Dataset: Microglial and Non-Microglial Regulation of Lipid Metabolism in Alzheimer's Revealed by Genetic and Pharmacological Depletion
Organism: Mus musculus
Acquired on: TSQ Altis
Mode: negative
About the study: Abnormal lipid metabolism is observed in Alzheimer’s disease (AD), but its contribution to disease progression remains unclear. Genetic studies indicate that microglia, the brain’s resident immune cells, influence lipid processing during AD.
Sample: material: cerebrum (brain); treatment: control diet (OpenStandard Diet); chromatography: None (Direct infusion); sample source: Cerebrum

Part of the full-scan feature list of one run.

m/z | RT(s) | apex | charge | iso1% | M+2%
868.9 | 18 | 4.8e4 | - | - | -
914.0 | 18 | 4.7e4 | - | - | -
917.6 | 18 | 4.6e4 | - | - | -
921.5 | 18 | 4.5e4 | - | - | -
971.2 | 18 | 4.3e4 | - | - | -
963.5 | 18 | 4.2e4 | - | - | -
931.7 | 18 | 4.2e4 | - | - | -
820.3 | 19 | 9.7e4 | - | - | -
604.9 | 19 | 9.4e4 | - | - | -
606.9 | 19 | 9.4e4 | - | - | -
658.3 | 19 | 8.2e4 | - | - | -
628.3 | 19 | 7.3e4 | - | - | -
645.9 | 19 | 7.1e4 | - | - | -
650.2 | 19 | 7.1e4 | - | - | -
748.8 | 19 | 7.0e4 | - | - | -
744.0 | 19 | 6.4e4 | - | - | -
756.4 | 19 | 6.3e4 | - | - | -
905.9 | 19 | 6.2e4 | - | - | -
968.7 | 19 | 4.6e4 | - | - | -
878.7 | 19 | 3.7e4 | - | - | -
818.5 | 20 | 1.4e5 | - | - | -
661.8 | 20 | 8.8e4 | - | - | -
620.9 | 20 | 8.3e4 | - | - | -
745.8 | 20 | 7.9e4 | - | - | -
617.8 | 20 | 7.6e4 | - | - | -
660.4 | 20 | 7.6e4 | - | - | -
797.1 | 20 | 7.3e4 | 1 | 79 | -
632.9 | 20 | 6.8e4 | - | - | -
856.6 | 20 | 6.7e4 | - | - | -
891.6 | 20 | 6.4e4 | - | - | -
770.4 | 20 | 6.4e4 | - | - | -
955.6 | 20 | 5.1e4 | - | - | -
862.2 | 20 | 5.0e4 | - | - | -
912.1 | 20 | 4.3e4 | - | - | -
933.1 | 20 | 4.2e4 | - | - | -
967.1 | 20 | 3.4e4 | - | - | -
750.5 | 21 | 1.2e5 | - | - | -
602.4 | 21 | 8.4e4 | - | - | -
611.4 | 21 | 8.1e4 | - | - | -
844.3 | 21 | 7.5e4 | - | - | -
622.3 | 21 | 7.4e4 | - | - | -
952.5 | 21 | 6.4e4 | - | - | -
733.4 | 21 | 6.4e4 | - | - | -
890.6 | 21 | 6.3e4 | - | - | -
945.6 | 21 | 5.2e4 | - | - | -
926.8 | 21 | 5.0e4 | - | - | -
720.4 | 22 | 9.9e4 | - | - | -
616.4 | 22 | 9.5e4 | - | - | -
693.3 | 22 | 9.5e4 | - | - | -
610.0 | 22 | 8.7e4 | - | - | -
675.1 | 22 | 8.3e4 | - | - | -
676.0 | 22 | 8.2e4 | - | - | -
619.9 | 22 | 7.8e4 | - | - | -
817.4 | 22 | 5.9e4 | - | - | -
637.3 | 22 | 5.5e4 | - | - | -
609.7 | 22 | 7.7e4 | - | - | -
730.1 | 22 | 7.5e4 | - | - | -
887.4 | 22 | 7.3e4 | - | - | -
690.8 | 22 | 7.3e4 | - | - | -
873.4 | 22 | 5.1e4 | - | - | -
997.8 | 22 | 5.1e4 | - | - | -
802.2 | 22 | 4.9e4 | - | - | -
992.0 | 22 | 4.8e4 | - | - | -
870.8 | 22 | 4.8e4 | - | - | -
894.2 | 22 | 4.4e4 | - | - | -
917.3 | 22 | 4.4e4 | - | - | -
972.8 | 22 | 4.3e4 | - | - | -
919.1 | 22 | 3.9e4 | - | - | -
684.9 | 23 | 1.0e5 | - | - | -
603.0 | 23 | 1.0e5 | - | - | -
627.0 | 23 | 9.0e4 | - | - | -
986.7 | 23 | 8.9e4 | - | - | -
727.5 | 23 | 8.5e4 | - | - | -
845.1 | 23 | 8.2e4 | - | - | -
861.0 | 23 | 6.2e4 | 1 | 54 | -
815.7 | 23 | 5.5e4 | - | - | -
944.0 | 23 | 5.4e4 | - | - | -
933.5 | 23 | 5.1e4 | - | - | -
817.1 | 23 | 5.0e4 | - | - | -
800.9 | 23 | 4.7e4 | - | - | -
990.1 | 23 | 4.7e4 | - | - | -
878.0 | 23 | 4.3e4 | - | - | -
678.0 | 24 | 9.5e4 | - | - | -
890.3 | 24 | 7.8e4 | - | - | -
777.7 | 24 | 7.7e4 | - | - | -
671.9 | 24 | 7.5e4 | - | - | -
675.5 | 24 | 6.5e4 | - | - | -
865.5 | 24 | 6.4e4 | 1 | 84 | -
912.4 | 24 | 5.9e4 | 1 | 78 | -
733.1 | 24 | 5.8e4 | - | - | -
615.5 | 24 | 5.8e4 | - | - | -
682.5 | 24 | 5.6e4 | - | - | -
735.2 | 24 | 5.6e4 | - | - | -
993.5 | 24 | 5.4e4 | - | - | -
903.3 | 24 | 5.0e4 | - | - | -
920.8 | 24 | 4.7e4 | - | - | -
972.2 | 24 | 4.7e4 | - | - | -
869.4 | 24 | 3.9e4 | - | - | -
924.5 | 24 | 3.7e4 | - | - | -
657.2 | 25 | 9.0e4 | - | - | -
720.6 | 25 | 7.6e4 | - | - | -
706.4 | 25 | 7.4e4 | - | - | -
608.1 | 25 | 7.1e4 | - | - | -
792.3 | 25 | 7.1e4 | - | - | -
689.2 | 25 | 7.1e4 | - | - | -
847.4 | 25 | 6.8e4 | - | - | -
825.6 | 25 | 6.5e4 | - | - | -
811.4 | 25 | 6.2e4 | - | - | -
893.3 | 25 | 5.8e4 | - | - | -
612.8 | 25 | 5.4e4 | - | - | -
640.3 | 25 | 5.2e4 | - | - | -
801.3 | 25 | 4.9e4 | - | - | -
910.1 | 25 | 4.8e4 | - | - | -
976.1 | 25 | 4.2e4 | - | - | -
698.0 | 26 | 8.4e4 | - | - | -
727.9 | 26 | 7.1e4 | - | - | -
654.0 | 26 | 6.4e4 | - | - | -
681.4 | 26 | 6.0e4 | - | - | -
904.6 | 26 | 5.3e4 | - | - | -
638.2 | 26 | 5.0e4 | - | - | -
831.4 | 26 | 4.9e4 | - | - | -
800.1 | 26 | 4.8e4 | - | - | -
895.2 | 26 | 4.3e4 | - | - | -
997.3 | 26 | 3.6e4 | - | - | -
958.4 | 26 | 3.2e4 | - | - | -
921.2 | 26 | 2.9e4 | - | - | -
619.3 | 26 | 7.7e4 | - | - | -
652.5 | 26 | 7.6e4 | - | - | -
942.8 | 26 | 7.0e4 | - | - | -
781.6 | 26 | 6.7e4 | - | - | -
662.2 | 26 | 6.7e4 | - | - | -
756.1 | 26 | 6.5e4 | 1 | 73 | -
698.7 | 26 | 6.4e4 | - | - | -
879.5 | 26 | 6.0e4 | - | - | -
715.8 | 26 | 5.9e4 | - | - | -
719.9 | 26 | 5.5e4 | - | - | -
871.7 | 26 | 4.2e4 | - | - | -
651.9 | 27 | 8.9e4 | - | - | -
820.2 | 27 | 8.5e4 | - | - | -
615.9 | 27 | 8.0e4 | - | - | -
670.7 | 27 | 7.5e4 | - | - | -
610.9 | 27 | 7.2e4 | - | - | -
900.5 | 27 | 7.2e4 | - | - | -
696.1 | 27 | 7.1e4 | - | - | -
605.3 | 27 | 6.9e4 | - | - | -
906.6 | 27 | 6.7e4 | 1 | 86 | -
882.5 | 27 | 6.5e4 | - | - | -
673.6 | 27 | 6.4e4 | - | - | -
974.9 | 27 | 6.0e4 | - | - | -
881.6 | 27 | 5.9e4 | - | - | -
780.4 | 27 | 5.6e4 | - | - | -
963.1 | 27 | 5.5e4 | - | - | -
707.4 | 27 | 4.8e4 | - | - | -
994.3 | 27 | 3.7e4 | - | - | -
694.2 | 28 | 8.3e4 | - | - | -
820.8 | 28 | 8.0e4 | - | - | -
653.0 | 28 | 7.8e4 | - | - | -
776.2 | 28 | 7.5e4 | - | - | -
839.5 | 28 | 7.3e4 | - | - | -
741.3 | 28 | 7.2e4 | - | - | -
770.9 | 28 | 6.8e4 | - | - | -
805.1 | 28 | 6.7e4 | - | - | -
852.2 | 28 | 6.5e4 | - | - | -
760.3 | 28 | 6.5e4 | - | - | -
814.4 | 28 | 6.0e4 | - | - | -
734.0 | 28 | 5.9e4 | - | - | -
908.6 | 28 | 5.8e4 | - | - | -
814.9 | 28 | 5.4e4 | - | - | -
898.4 | 28 | 5.4e4 | - | - | -
924.0 | 28 | 5.3e4 | - | - | -
989.9 | 28 | 5.2e4 | 1 | 78 | -
830.4 | 28 | 5.2e4 | - | - | -
931.8 | 28 | 4.9e4 | - | - | -
946.6 | 28 | 4.0e4 | - | - | -
934.2 | 28 | 3.7e4 | - | - | -
684.4 | 29 | 1.2e5 | - | - | -
625.8 | 29 | 9.4e4 | - | - | -
725.2 | 29 | 8.7e4 | - | - | -
789.5 | 29 | 8.7e4 | - | - | -
722.4 | 29 | 8.6e4 | 1 | 72 | -
614.1 | 29 | 8.2e4 | - | - | -
701.9 | 29 | 8.0e4 | - | - | -
656.0 | 29 | 7.3e4 | - | - | -
781.0 | 29 | 7.1e4 | - | - | -
845.6 | 29 | 6.5e4 | - | - | -
740.5 | 29 | 6.5e4 | - | - | -
899.3 | 29 | 6.2e4 | - | - | -
856.2 | 29 | 4.9e4 | - | - | -
925.4 | 29 | 4.8e4 | - | - | -
828.6 | 29 | 4.6e4 | - | - | -
954.7 | 29 | 4.5e4 | - | - | -
754.8 | 30 | 8.7e4 | - | - | -
661.0 | 30 | 8.1e4 | - | - | -
768.3 | 30 | 7.5e4 | - | - | -
656.6 | 30 | 7.3e4 | - | - | -
848.8 | 30 | 7.3e4 | - | - | -
731.8 | 30 | 7.2e4 | - | - | -
753.9 | 30 | 6.7e4 | - | - | -
663.9 | 30 | 6.2e4 | - | - | -
654.4 | 30 | 5.9e4 | - | - | -
